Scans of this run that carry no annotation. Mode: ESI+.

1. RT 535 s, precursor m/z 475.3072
m/z (Th)	Abund
144.074	0.128
282.280	0.094
311.300	0.049
333.192	0.065
375.227	0.051
377.223	0.065
421.241	0.050
472.301	0.058
472.801	0.048
473.342	0.222
475.306	1.000

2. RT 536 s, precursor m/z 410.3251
m/z (Th)	Abund
323.295	0.147
324.305	0.035
410.324	1.000

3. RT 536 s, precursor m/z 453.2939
m/z (Th)	Abund
133.083	0.068
173.078	0.057
453.293	1.000

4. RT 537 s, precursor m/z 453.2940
m/z (Th)	Abund
133.088	0.070
144.073	0.094
177.111	0.059
453.292	1.000

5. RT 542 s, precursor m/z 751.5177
m/z (Th)	Abund
751.520	1.000

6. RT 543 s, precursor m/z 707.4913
m/z (Th)	Abund
133.087	0.006
707.492	1.000

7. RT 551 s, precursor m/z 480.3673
m/z (Th)	Abund
133.086	0.069
173.077	0.021
177.112	0.033
221.137	0.015
239.145	0.014
283.176	0.069
284.171	0.020
465.380	0.033
480.367	1.000

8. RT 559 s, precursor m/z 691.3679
m/z (Th)	Abund
571.424	0.044
691.367	1.000

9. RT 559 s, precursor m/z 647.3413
m/z (Th)	Abund
133.085	0.039
527.386	0.066
647.341	1.000

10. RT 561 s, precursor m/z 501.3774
m/z (Th)	Abund
501.376	1.000

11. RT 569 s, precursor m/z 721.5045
m/z (Th)	Abund
721.507	1.000

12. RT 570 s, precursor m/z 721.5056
m/z (Th)	Abund
721.507	1.000

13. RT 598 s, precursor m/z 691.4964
m/z (Th)	Abund
691.310	0.014
691.498	1.000

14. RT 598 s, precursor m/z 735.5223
m/z (Th)	Abund
735.519	1.000

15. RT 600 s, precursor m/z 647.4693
m/z (Th)	Abund
133.087	0.009
647.471	1.000

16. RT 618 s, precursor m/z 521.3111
m/z (Th)	Abund
309.274	0.043
441.354	1.000
442.358	0.265
443.364	0.104

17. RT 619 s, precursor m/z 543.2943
m/z (Th)	Abund
142.939	0.063
419.316	0.029
423.343	0.039
424.342	0.033
463.343	0.044
543.293	1.000

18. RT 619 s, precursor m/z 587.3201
m/z (Th)	Abund
142.935	0.054
467.369	0.101
507.354	0.048
587.320	1.000

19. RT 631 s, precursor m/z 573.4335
m/z (Th)	Abund
573.368	0.018
573.433	1.000

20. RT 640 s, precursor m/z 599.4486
m/z (Th)	Abund
135.044	0.070
599.448	1.000

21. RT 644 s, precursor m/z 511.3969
m/z (Th)	Abund
510.410	0.047
511.395	1.000

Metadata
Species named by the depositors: Homo sapiens
MS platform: maXis
Health: no asthma
Material: child mattress dust
Study: Mattress Dust
